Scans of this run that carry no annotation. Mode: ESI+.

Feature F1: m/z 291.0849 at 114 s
81.034 4
103.061 4
110.035 11
132.956 4
135.029 25
136.061 100
152.057 97
153.060 14
173.958 6
188.071 4

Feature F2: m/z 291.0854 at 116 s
70.068 5
81.033 6
119.035 7
129.103 10
135.030 34
136.062 77
145.053 5
152.057 100
153.039 9
223.087 5

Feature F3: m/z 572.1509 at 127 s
81.034 11
135.030 7
152.056 100
153.059 12
171.075 4
207.074 4
287.144 5
428.204 9
569.783 10
570.294 6

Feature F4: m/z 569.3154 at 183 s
70.068 9
85.088 10
199.175 9
211.086 8
213.083 12
213.123 53
243.132 12
245.129 21
278.157 9
569.317 100

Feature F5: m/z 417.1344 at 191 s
98.058 12
124.077 15
206.047 29
207.055 65
211.085 100
212.093 45
223.084 9
241.097 9
256.962 8
417.136 33

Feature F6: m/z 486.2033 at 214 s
168.101 12
296.093 76
297.094 23
310.106 95
311.107 26
340.146 100
341.146 45
342.135 36
408.132 14
486.205 41

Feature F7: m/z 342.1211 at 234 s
182.082 16
197.072 13
210.077 30
211.086 100
212.091 21
241.077 13
254.108 7
280.229 7
298.070 25
342.120 24

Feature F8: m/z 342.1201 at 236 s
131.058 10
182.084 11
210.079 43
211.086 100
212.095 16
241.075 11
259.088 12
298.070 23
325.121 12
342.122 35

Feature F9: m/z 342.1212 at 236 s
183.089 6
197.071 8
209.071 7
210.078 39
211.086 100
212.090 22
241.075 22
252.094 6
298.069 23
342.120 37

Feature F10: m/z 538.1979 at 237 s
240.097 8
282.077 8
310.107 100
311.113 20
405.182 8
421.158 8
431.140 17
448.169 10
492.153 18
493.157 23

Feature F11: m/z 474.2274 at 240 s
101.017 12
147.022 100
209.155 8
252.195 11
264.196 12
282.205 18
310.203 22
311.194 6
456.217 9
474.225 4

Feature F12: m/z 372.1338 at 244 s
72.082 6
111.046 9
181.076 9
197.068 11
210.079 47
211.087 100
212.092 15
344.078 9
358.120 20
372.132 42

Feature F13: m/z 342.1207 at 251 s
98.976 4
182.084 10
198.077 3
210.078 57
211.085 100
212.090 15
252.089 3
327.098 5
328.106 9
342.121 48

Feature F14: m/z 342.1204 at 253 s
100.110 5
182.086 14
197.069 6
210.079 78
211.085 100
212.091 10
252.088 6
327.100 7
328.108 7
342.121 63

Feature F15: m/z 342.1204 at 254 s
182.084 7
197.071 6
210.078 49
211.086 100
212.091 9
239.084 3
253.097 3
327.101 4
328.102 9
342.120 36

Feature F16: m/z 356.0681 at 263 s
179.059 22
207.055 100
208.058 15
219.022 56
225.065 12
237.032 42
244.039 25
253.044 24
255.046 16
255.090 26

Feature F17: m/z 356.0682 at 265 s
179.059 22
207.054 100
208.057 14
219.023 54
225.064 14
237.032 38
238.036 9
244.038 33
253.044 31
255.043 10

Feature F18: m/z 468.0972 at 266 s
207.054 19
208.059 4
219.023 9
225.065 9
237.032 7
244.039 14
247.046 100
253.044 19
263.013 4
281.024 3

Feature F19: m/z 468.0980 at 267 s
207.055 29
211.083 4
219.022 9
225.064 9
226.069 5
237.031 7
244.038 11
247.047 100
253.044 16
281.024 6

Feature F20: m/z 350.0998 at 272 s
156.086 9
162.093 9
210.079 14
223.101 10
232.169 100
233.170 9
270.185 9
276.209 11
334.105 20
350.102 63

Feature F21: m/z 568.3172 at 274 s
210.081 32
211.086 14
236.094 14
379.202 7
407.198 7
424.199 9
521.270 12
536.289 100
537.294 28
568.315 92

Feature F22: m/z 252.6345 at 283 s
130.064 5
135.057 4
184.084 5
187.150 6
219.088 19
220.098 48
221.068 6
221.103 9
235.123 100
236.125 23

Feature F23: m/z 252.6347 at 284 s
107.087 10
109.064 9
145.093 9
154.989 11
179.073 8
194.093 8
219.091 35
220.099 65
221.104 12
235.123 100

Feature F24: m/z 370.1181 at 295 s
162.055 25
174.054 78
175.058 8
197.070 89
198.074 9
209.070 100
210.074 15
352.108 23
353.110 5
370.119 14

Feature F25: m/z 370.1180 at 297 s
162.055 25
174.054 83
175.058 8
197.070 81
198.073 9
209.070 100
210.074 16
352.108 18
353.112 5
370.118 10

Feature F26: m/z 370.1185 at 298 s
162.055 26
174.054 100
175.058 8
197.070 92
198.074 14
209.070 100
210.074 14
352.108 18
353.110 9
370.119 16

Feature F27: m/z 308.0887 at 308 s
131.075 4
157.070 9
163.074 6
171.068 21
184.075 7
211.082 5
233.129 7
240.091 5
291.084 4
308.089 100

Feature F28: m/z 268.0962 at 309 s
136.061 15
181.078 11
184.112 29
197.071 44
210.075 17
212.106 75
213.112 12
241.045 10
254.067 10
268.098 100

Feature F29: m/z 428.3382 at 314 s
155.106 9
168.082 11
168.175 61
211.086 17
212.092 13
214.179 100
215.183 24
239.082 9
242.211 12
298.178 11

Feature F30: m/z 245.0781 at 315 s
130.065 10
154.073 13
156.017 13
159.068 100
160.071 11
172.077 21
175.062 11
181.075 19
209.069 20
210.077 11

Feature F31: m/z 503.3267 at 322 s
159.068 1
242.153 7
243.156 1
244.168 100
245.172 17
246.176 1
260.163 80
261.167 16
262.170 2

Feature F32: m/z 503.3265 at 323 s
159.068 1
242.154 7
243.157 2
244.169 100
245.172 15
246.175 1
260.164 77
261.167 13
262.170 1

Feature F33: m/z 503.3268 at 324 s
210.077 1
242.154 3
244.169 100
245.172 17
246.176 1
260.164 79
261.167 14

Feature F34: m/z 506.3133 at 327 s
197.071 7
210.078 51
211.085 14
212.094 13
236.094 17
250.109 10
295.225 11
449.243 16
491.291 7
506.313 100

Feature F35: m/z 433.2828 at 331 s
135.117 5
136.062 100
137.045 31
137.062 6
138.050 2
139.050 5
279.231 2
414.286 3
415.270 11
416.275 2

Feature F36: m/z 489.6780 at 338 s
268.096 26
305.081 15
314.086 13
319.095 33
328.102 32
333.111 100
334.115 9
342.117 63
343.119 6
489.679 13

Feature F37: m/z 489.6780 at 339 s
268.096 29
305.081 15
314.086 15
319.097 33
328.101 30
333.112 100
334.116 12
342.117 72
343.121 8
489.678 15

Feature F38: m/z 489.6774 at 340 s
268.096 28
305.080 15
314.086 14
319.095 37
328.101 35
333.111 100
334.114 9
342.117 64
343.119 6
489.678 14

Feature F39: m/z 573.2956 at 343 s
260.163 20
261.168 5
268.095 100
269.100 23
270.100 1
286.179 13
287.181 3
314.138 16
315.141 4
336.121 4

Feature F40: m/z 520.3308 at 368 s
210.077 28
211.084 19
212.093 12
213.097 5
236.095 19
250.110 9
277.217 13
463.260 9
506.313 10
520.330 100

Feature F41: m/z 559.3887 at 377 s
270.184 54
271.187 13
272.200 96
273.204 20
274.207 1
288.194 100
289.197 20
290.203 2
292.166 2

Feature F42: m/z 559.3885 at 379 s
270.184 38
271.188 10
272.201 93
273.203 21
274.208 2
288.195 100
289.199 19
290.202 2
292.167 13
294.183 6

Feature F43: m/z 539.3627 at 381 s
270.184 100
271.188 15
272.200 48
273.204 4

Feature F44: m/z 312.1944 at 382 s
158.060 33
159.067 8
172.074 10
184.075 47
185.080 9
186.054 100
187.057 12
200.068 6
201.077 12
312.194 56

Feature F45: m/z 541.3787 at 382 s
162.053 1
210.076 1
270.184 100
271.188 22
272.200 63
273.205 13
274.204 3

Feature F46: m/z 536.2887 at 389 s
210.078 20
211.086 65
212.090 13
236.094 32
490.140 17
491.139 9
521.260 8
522.270 8
534.350 15
536.289 100

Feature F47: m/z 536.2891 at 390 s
210.078 31
211.086 60
212.092 12
236.094 30
407.199 8
490.140 19
522.270 11
534.344 13
534.371 10
536.289 100

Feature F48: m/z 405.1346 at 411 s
181.077 3
192.141 2
197.071 27
198.074 5
209.070 100
210.075 12
211.079 2
387.122 8
388.132 1
405.133 15

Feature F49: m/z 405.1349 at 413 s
181.077 4
192.138 3
197.071 41
198.074 6
209.070 100
210.074 17
211.078 2
387.126 9
388.126 4
405.134 16

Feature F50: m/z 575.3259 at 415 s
124.087 8
176.143 11
186.029 5
192.137 5
197.151 4
256.099 100
257.103 15
279.231 13
361.170 10
372.289 5

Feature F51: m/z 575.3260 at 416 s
124.086 9
176.142 17
186.031 7
192.139 4
256.099 100
257.103 14
258.097 5
279.231 11
361.168 13
452.245 6

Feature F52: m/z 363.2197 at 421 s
71.086 4
73.029 15
85.102 5
105.001 100
106.004 2
106.997 4
177.021 15
184.204 3
195.032 3
361.343 3

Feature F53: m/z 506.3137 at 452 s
153.127 7
210.078 37
211.086 22
212.092 12
236.093 14
250.110 14
277.214 7
295.226 10
449.245 10
506.314 100

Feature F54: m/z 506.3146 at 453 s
210.079 45
211.085 36
212.093 22
236.094 21
277.215 9
295.225 12
449.245 11
491.292 10
492.300 9
506.313 100

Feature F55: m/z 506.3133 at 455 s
210.077 37
211.087 22
212.094 11
213.096 6
236.094 12
277.215 5
295.226 8
449.246 13
492.300 10
506.314 100

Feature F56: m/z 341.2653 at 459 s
100.076 4
161.136 4
166.095 4
172.071 4
175.062 10
188.072 4
214.074 4
265.217 5
339.185 5
341.265 100

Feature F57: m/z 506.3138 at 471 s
210.078 38
211.085 33
212.093 20
213.095 5
236.094 17
250.110 11
295.227 11
449.245 9
491.290 7
506.313 100

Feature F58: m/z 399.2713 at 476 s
69.070 2
173.132 2
192.096 2
196.103 3
296.301 2
298.150 2
327.205 2
351.208 2
397.203 3
399.271 100

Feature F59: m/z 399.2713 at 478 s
81.070 1
111.117 1
215.145 1
242.154 1
251.087 1
283.258 2
328.254 1
353.266 1
397.207 1
399.271 100

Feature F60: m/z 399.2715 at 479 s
97.071 4
159.070 4
161.131 3
210.035 3
242.154 13
260.165 4
311.291 4
353.269 4
397.463 3
399.271 100

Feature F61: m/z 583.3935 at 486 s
117.092 3
260.168 4
286.180 2
288.192 4
322.226 2
447.308 3
525.013 2
544.922 3
581.319 3
583.390 100

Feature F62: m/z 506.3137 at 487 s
210.078 30
211.085 26
212.093 17
236.094 14
250.110 9
295.226 10
449.243 8
450.248 7
492.298 8
506.313 100

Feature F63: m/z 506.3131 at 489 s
210.078 38
211.085 33
212.093 18
236.094 19
250.110 10
295.225 12
449.245 9
491.290 6
492.296 8
506.314 100

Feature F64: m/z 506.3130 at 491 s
210.078 43
211.085 29
212.093 20
236.093 19
250.109 11
277.217 10
295.226 9
449.244 15
492.296 11
506.314 100

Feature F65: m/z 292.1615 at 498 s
159.068 100
163.101 10
165.067 9
173.083 14
184.076 6
186.090 6
221.130 9
255.124 7
256.151 15
292.160 13

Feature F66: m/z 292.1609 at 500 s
159.067 100
163.099 5
165.067 6
173.083 13
221.130 9
228.139 5
255.126 5
256.150 11
278.145 5
292.162 8

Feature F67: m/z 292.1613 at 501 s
159.068 100
160.074 5
163.100 4
173.083 10
221.129 8
228.140 6
242.152 5
256.154 7
278.145 4
292.163 11

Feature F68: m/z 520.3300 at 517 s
210.078 50
211.086 29
212.091 17
236.096 14
250.110 10
277.216 16
309.240 16
463.262 14
505.311 11
520.330 100

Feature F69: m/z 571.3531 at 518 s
260.165 17
313.096 14
314.102 18
411.206 56
412.212 19
425.224 15
451.240 13
535.335 38
553.342 100
554.347 45

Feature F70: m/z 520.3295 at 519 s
197.073 8
210.078 46
211.084 11
212.094 13
236.093 12
250.109 10
277.218 14
463.263 11
505.305 7
520.330 100

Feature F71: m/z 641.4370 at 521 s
172.058 2
215.146 2
283.261 4
288.196 3
331.209 2
343.195 2
363.362 2
390.254 2
396.281 3
641.433 100

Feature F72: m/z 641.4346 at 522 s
75.049 4
139.008 3
184.069 4
211.084 4
212.094 5
260.162 4
283.264 6
489.309 3
613.357 3
641.434 100

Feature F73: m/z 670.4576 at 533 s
117.089 4
186.126 3
260.169 2
261.162 2
283.264 4
288.199 4
311.293 3
313.202 4
361.223 2
670.456 100

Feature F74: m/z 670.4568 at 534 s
123.114 2
157.124 2
175.135 3
219.126 3
286.185 2
311.295 5
442.107 3
505.344 3
563.381 2
670.455 100

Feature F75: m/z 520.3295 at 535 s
210.079 31
211.084 21
212.094 14
236.094 14
260.164 5
277.215 12
309.243 7
463.261 8
505.311 6
520.330 100

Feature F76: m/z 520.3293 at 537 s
210.077 28
211.085 15
212.093 15
236.094 14
250.109 7
277.215 11
463.260 9
505.304 7
506.313 7
520.329 100

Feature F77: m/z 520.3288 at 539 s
210.078 33
211.086 14
212.094 13
236.094 10
250.109 12
277.215 8
309.242 7
463.260 14
506.310 8
520.329 100

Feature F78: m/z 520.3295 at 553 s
210.079 29
211.086 14
212.094 16
236.094 15
250.110 8
251.116 5
277.217 5
463.260 10
505.306 8
520.328 100

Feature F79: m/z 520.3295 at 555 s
210.078 29
211.085 17
212.093 9
236.094 13
250.110 10
463.260 12
464.263 5
505.309 7
506.314 4
520.330 100

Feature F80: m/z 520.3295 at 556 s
210.079 37
211.085 23
212.095 9
236.094 14
250.112 12
260.164 7
463.258 12
505.306 9
506.316 8
520.329 100

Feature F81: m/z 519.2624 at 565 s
210.078 14
212.093 8
225.063 3
233.114 5
260.164 15
285.271 3
308.113 4
505.309 4
517.384 3
519.263 100

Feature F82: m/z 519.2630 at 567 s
147.112 4
210.077 7
232.062 4
250.112 5
260.164 10
271.118 3
363.171 3
364.174 4
517.365 4
519.262 100

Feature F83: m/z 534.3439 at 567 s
210.077 18
211.084 18
236.096 27
260.165 23
282.275 15
307.110 25
363.171 33
419.241 16
497.281 41
534.347 100

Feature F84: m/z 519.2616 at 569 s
139.044 3
160.076 3
210.079 3
211.088 6
212.091 3
236.096 3
251.044 4
260.164 7
517.377 5
519.260 100

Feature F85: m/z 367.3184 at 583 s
145.099 9
175.147 12
187.147 10
212.199 10
264.997 9
277.145 9
285.900 13
288.192 10
320.172 10
367.320 100

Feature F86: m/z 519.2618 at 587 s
158.093 3
210.078 4
242.152 5
260.168 4
261.168 4
270.313 3
363.163 5
365.104 3
383.190 3
519.262 100

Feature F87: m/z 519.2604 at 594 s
159.067 4
183.065 4
240.137 89
241.141 17
242.145 4
260.163 4
268.169 4
364.177 5
517.373 6
519.261 100

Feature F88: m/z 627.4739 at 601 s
102.054 7
196.133 3
233.190 15
234.192 3
308.257 100
309.261 19
377.280 38
378.281 7
526.899 3
627.473 34

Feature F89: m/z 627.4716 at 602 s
102.054 8
196.134 4
233.189 15
234.193 3
308.257 100
309.261 22
310.264 4
377.280 43
378.281 12
627.472 29

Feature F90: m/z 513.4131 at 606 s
251.048 3
258.149 37
259.152 8
276.156 11
286.177 4
307.109 3
363.173 7
419.241 2
511.399 6
513.412 100

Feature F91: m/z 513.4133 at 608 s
123.042 3
144.043 2
258.149 44
259.152 6
260.157 2
276.159 6
307.108 3
363.172 4
511.395 5
513.412 100

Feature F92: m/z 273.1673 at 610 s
147.068 11
159.067 17
160.071 22
173.081 10
175.065 25
176.070 12
186.056 14
212.075 12
240.149 9
273.164 100

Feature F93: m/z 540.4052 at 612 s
258.148 100
259.152 20
260.163 39
261.169 9
276.159 16
282.278 4
441.218 6
497.280 39
498.282 19
540.403 13

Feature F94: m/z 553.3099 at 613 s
251.046 17
260.162 13
307.108 47
308.114 12
363.172 100
364.175 29
419.235 32
420.236 12
475.301 14
551.631 22

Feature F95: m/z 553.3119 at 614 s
251.048 16
260.165 3
307.109 55
308.113 4
363.171 100
364.174 21
419.234 44
420.239 10
475.298 10
551.633 16

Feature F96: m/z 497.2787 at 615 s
123.043 5
163.115 6
233.135 5
240.138 10
242.155 19
243.160 6
268.169 61
269.172 15
441.216 14
497.281 100

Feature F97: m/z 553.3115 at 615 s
251.047 14
260.165 5
307.109 32
308.114 9
363.171 100
364.176 13
419.236 21
420.239 8
475.294 9
551.633 13

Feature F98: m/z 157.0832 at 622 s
61.014 9
63.999 17
79.021 100
83.085 6
143.073 5

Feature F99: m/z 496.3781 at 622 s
159.069 3
181.048 5
183.067 7
184.073 7
197.081 3
240.138 100
241.141 18
242.147 5
260.166 15
261.170 3

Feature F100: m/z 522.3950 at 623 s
183.067 7
184.074 8
197.078 2
240.138 100
240.261 2
241.141 14
242.150 2
260.164 23
261.168 4
268.170 6

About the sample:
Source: Pseudomonas aeruginosa
Mass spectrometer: impact
Preparation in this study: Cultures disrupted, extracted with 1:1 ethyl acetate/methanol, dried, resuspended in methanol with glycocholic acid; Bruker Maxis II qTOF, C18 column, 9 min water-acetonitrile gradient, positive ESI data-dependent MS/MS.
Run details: setting: static 24-well plate, 37 C; porcine gastric mucin % w/v: 2; strain: PAO1; medium: SDSU artificial sputum medium; time: 72 h
Dataset: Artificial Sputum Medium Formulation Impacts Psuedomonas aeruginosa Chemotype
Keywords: artificial sputum medium, ASM, Biofilm
Repository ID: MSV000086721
